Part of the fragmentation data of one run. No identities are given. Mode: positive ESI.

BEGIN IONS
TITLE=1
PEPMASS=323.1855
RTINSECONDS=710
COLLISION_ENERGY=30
56.4437 100
63.7640 70
66.0180 84
89.5743 75
123.5896 75
183.8626 69
185.5572 73
194.3892 70
295.6688 74
303.7484 80
END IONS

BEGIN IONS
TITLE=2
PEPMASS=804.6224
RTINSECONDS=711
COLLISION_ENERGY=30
89.0282 10
146.9816 20
184.0732 100
END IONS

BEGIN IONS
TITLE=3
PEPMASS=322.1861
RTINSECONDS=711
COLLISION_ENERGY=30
72.6950 88
114.0633 90
115.6951 90
164.2657 100
270.8121 99
282.4874 96
END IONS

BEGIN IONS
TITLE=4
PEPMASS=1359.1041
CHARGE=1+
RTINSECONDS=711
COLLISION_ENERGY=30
202.2103 89
396.5237 90
543.0446 85
1239.1493 100
END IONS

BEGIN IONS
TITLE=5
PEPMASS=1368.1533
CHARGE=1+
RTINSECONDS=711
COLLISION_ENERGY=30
739.7782 95
852.4269 100
END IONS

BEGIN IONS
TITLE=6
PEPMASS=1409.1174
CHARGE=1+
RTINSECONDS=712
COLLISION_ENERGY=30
165.0925 89
481.7282 94
933.6685 100
END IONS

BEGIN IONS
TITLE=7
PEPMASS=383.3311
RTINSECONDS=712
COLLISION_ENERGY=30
61.0581 19
78.2046 25
104.0819 25
216.6282 21
383.3307 100
END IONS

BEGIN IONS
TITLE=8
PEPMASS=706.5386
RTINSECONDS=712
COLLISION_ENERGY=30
85.0322 81
114.9193 74
121.0949 77
149.9599 86
163.8136 80
170.1588 79
182.1806 76
286.3130 74
315.8674 84
337.8296 84
349.9608 91
367.0234 83
394.9101 77
401.9003 94
467.0497 91
516.9719 74
557.8903 87
564.5154 78
577.5157 100
627.7245 88
647.5770 73
661.1562 73
END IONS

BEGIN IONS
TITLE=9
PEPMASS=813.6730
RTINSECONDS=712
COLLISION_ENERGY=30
86.0965 5
184.0732 100
185.0767 31
186.0776 22
END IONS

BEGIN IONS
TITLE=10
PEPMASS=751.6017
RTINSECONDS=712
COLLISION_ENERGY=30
184.0732 100
END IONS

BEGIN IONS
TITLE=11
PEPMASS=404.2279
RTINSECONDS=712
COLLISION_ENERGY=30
58.5463 61
88.1120 100
110.2679 65
178.7970 74
END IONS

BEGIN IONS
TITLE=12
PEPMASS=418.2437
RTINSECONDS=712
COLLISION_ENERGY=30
50.0929 97
73.9761 85
79.2468 95
86.7934 96
233.0240 100
286.3497 99
END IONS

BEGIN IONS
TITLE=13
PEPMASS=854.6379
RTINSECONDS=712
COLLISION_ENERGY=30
184.0728 100
224.9712 15
306.8081 15
373.1850 17
END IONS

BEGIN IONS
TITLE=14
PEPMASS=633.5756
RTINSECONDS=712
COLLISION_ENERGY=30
88.0413 100
160.0055 81
395.0789 83
506.0131 76
END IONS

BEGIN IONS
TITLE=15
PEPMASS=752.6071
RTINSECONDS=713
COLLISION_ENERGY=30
184.0734 100
END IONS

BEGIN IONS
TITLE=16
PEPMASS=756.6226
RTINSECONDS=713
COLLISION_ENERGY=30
184.0731 100
185.0765 35
186.0776 25
615.5256 13
END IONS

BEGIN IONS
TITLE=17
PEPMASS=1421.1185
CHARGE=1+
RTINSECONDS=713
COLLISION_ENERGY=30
184.0736 100
199.6331 51
221.3610 61
531.1385 54
END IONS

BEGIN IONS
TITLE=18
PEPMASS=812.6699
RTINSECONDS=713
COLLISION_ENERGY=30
184.0732 100
185.0767 23
186.0778 10
END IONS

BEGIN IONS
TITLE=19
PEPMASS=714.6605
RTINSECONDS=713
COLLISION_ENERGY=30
79.8063 77
80.4152 87
102.1272 100
106.4947 80
226.6754 82
END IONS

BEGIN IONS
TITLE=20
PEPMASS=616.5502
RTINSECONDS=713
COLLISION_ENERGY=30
90.4951 83
113.0596 100
142.6331 75
431.3952 88
END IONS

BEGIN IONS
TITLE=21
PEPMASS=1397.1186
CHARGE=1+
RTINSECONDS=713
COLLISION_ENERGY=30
161.1366 80
172.6427 88
992.7858 100
END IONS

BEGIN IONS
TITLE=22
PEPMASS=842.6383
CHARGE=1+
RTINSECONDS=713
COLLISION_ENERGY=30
184.0731 100
203.1155 6
262.7485 6
567.3118 6
728.2435 6
784.5946 9
END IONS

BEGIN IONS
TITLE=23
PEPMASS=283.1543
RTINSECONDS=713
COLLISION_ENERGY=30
53.9697 87
56.0058 92
221.7850 87
239.2750 100
281.2304 95
END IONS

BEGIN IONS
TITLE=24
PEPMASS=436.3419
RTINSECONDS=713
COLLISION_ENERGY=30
59.3273 73
78.6415 80
88.7673 100
100.0894 76
118.6414 88
168.0103 81
179.1485 98
194.3699 73
264.6044 75
END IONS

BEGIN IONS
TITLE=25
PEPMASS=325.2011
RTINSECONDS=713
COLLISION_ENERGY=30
75.6538 85
77.7484 86
89.8788 97
93.7903 100
219.3056 98
308.3095 88
END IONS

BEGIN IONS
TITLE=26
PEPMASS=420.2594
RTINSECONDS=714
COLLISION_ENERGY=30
70.7252 87
79.6567 88
159.6759 85
305.0995 100
END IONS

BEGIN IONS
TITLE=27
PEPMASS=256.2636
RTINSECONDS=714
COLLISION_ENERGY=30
102.8655 21
151.8916 21
177.7837 17
209.8672 22
256.2620 100
END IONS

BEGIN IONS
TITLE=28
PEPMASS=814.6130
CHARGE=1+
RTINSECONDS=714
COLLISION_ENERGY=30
86.0965 8
184.0732 100
185.0764 47
186.0776 35
187.0823 6
END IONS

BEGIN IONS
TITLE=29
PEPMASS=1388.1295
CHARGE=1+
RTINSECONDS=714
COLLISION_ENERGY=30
146.6751 97
192.6282 88
209.7612 82
448.3613 100
END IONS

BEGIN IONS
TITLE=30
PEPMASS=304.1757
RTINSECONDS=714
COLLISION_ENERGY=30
72.7995 98
137.6068 92
154.1510 87
191.9110 90
212.3123 96
237.9697 100
END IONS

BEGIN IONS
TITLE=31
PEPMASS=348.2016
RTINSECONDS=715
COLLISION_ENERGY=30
56.1411 100
66.3165 89
END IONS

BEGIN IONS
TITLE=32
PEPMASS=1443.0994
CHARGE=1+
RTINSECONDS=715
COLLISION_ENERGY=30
184.0735 100
240.8321 48
END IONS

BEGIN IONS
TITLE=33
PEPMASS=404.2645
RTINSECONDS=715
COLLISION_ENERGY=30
55.4450 86
57.6831 77
68.4301 71
95.4404 81
100.0811 80
113.2829 77
297.4940 100
382.7971 77
END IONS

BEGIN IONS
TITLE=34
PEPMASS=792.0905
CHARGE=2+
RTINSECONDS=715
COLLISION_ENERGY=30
162.9562 22
184.0733 100
284.8213 6
651.5364 12
664.8383 7
732.5031 8
733.4945 7
END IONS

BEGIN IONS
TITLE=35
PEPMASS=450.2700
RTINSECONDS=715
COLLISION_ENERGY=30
78.0595 96
86.1576 85
149.6654 77
238.5733 85
240.0174 100
288.6192 78
END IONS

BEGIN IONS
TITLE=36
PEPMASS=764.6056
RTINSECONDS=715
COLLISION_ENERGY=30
108.5802 24
184.0739 100
END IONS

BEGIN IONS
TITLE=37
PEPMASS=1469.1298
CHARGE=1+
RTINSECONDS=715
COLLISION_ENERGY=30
184.0732 100
217.0504 4
613.5231 9
753.6108 10
END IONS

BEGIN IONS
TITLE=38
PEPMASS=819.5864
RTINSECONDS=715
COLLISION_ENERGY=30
97.1161 13
146.9823 29
184.0732 100
289.7129 13
342.1123 13
603.5336 36
683.5116 16
END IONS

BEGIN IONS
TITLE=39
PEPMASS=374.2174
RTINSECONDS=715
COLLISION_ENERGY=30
82.1736 100
105.3083 80
149.6921 77
176.9016 78
214.0562 92
END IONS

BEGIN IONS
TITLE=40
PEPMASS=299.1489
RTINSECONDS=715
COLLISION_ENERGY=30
58.8714 86
65.8810 100
81.7948 96
82.7895 78
85.1615 85
122.7037 84
END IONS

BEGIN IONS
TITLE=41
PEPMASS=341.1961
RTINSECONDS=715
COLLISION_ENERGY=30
52.5880 100
182.9178 92
END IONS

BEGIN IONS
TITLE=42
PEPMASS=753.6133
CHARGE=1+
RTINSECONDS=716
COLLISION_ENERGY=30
184.0734 100
END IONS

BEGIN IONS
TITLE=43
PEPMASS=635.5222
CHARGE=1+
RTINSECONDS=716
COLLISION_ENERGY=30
245.0191 21
268.2385 23
360.3997 21
635.5289 100
END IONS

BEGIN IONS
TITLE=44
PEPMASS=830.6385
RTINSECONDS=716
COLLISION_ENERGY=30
146.9817 61
184.0732 73
341.3038 6
625.5213 10
647.5005 100
648.4999 16
771.4897 28
END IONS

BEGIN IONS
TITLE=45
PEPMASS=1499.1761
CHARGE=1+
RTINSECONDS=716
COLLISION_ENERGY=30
184.0731 100
753.6129 6
END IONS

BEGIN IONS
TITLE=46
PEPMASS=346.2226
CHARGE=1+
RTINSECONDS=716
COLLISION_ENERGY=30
52.6112 99
52.8041 100
74.0212 83
87.5706 92
139.2095 84
146.7311 93
330.3348 90
END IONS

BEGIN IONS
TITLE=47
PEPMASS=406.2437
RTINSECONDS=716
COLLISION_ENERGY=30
71.7966 74
97.0997 96
143.4254 80
165.5196 92
194.3136 88
262.5629 96
302.3886 100
323.3356 91
END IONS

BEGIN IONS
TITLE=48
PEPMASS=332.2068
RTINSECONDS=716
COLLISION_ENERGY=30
62.0160 96
62.9546 87
150.5101 99
167.2417 100
265.1313 85
278.4599 92
END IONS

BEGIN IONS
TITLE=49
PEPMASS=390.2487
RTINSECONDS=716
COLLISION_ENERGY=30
71.0855 18
88.1123 18
144.8573 17
149.0231 100
END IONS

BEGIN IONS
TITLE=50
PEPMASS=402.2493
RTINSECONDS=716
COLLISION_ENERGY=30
59.0658 91
79.1082 68
88.1118 100
127.8520 78
END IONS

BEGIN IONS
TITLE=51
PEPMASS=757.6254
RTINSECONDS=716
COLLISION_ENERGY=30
184.0732 100
185.0771 12
186.0777 14
602.5237 8
616.5334 9
END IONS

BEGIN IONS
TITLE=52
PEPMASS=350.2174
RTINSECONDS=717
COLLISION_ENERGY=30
51.2473 77
63.8105 75
79.7404 79
195.9078 78
214.6620 100
226.6451 72
248.5434 86
308.1439 77
END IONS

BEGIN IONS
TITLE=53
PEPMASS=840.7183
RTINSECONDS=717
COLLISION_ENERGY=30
184.0732 100
201.9216 85
END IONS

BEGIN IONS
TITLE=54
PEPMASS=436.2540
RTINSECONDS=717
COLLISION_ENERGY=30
71.0854 69
119.1058 61
149.0235 100
377.3533 63
407.1286 67
END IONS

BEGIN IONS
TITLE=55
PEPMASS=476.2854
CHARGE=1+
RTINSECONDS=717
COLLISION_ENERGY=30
51.8976 91
102.8949 79
149.1205 100
155.1086 82
238.7719 92
416.7770 85
470.4412 83
END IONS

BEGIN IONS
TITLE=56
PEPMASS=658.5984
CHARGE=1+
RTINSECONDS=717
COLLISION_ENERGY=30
89.0595 71
102.7921 30
105.4620 37
111.9605 34
133.0863 100
417.5344 39
END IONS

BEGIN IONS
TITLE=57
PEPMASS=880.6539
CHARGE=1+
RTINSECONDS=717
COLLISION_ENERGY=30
184.0524 6
184.0732 100
822.6033 6
END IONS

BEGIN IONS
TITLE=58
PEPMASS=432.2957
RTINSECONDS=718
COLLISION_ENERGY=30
80.3604 85
117.8946 93
145.7101 97
229.1575 87
362.0015 100
END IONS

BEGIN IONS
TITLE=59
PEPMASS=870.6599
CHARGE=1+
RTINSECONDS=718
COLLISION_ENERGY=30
125.8145 5
136.3525 5
184.0732 100
185.0762 15
190.5894 5
END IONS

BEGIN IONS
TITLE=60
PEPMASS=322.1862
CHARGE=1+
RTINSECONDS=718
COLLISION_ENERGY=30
61.3971 99
108.4395 79
122.7459 95
131.6349 77
153.6882 80
155.0598 90
186.1031 88
228.9060 100
END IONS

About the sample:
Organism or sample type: Caenorhabditis elegans
MS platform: Thermo Orbitrap ID-X Tribrid
Material: whole worms (day 1 adults)
Genotype: wild type
Method: positive mode lipidomics, C18
Time: day 1 adult
Medium: NGM plates with OP50, 51 mM NaCl
Sample: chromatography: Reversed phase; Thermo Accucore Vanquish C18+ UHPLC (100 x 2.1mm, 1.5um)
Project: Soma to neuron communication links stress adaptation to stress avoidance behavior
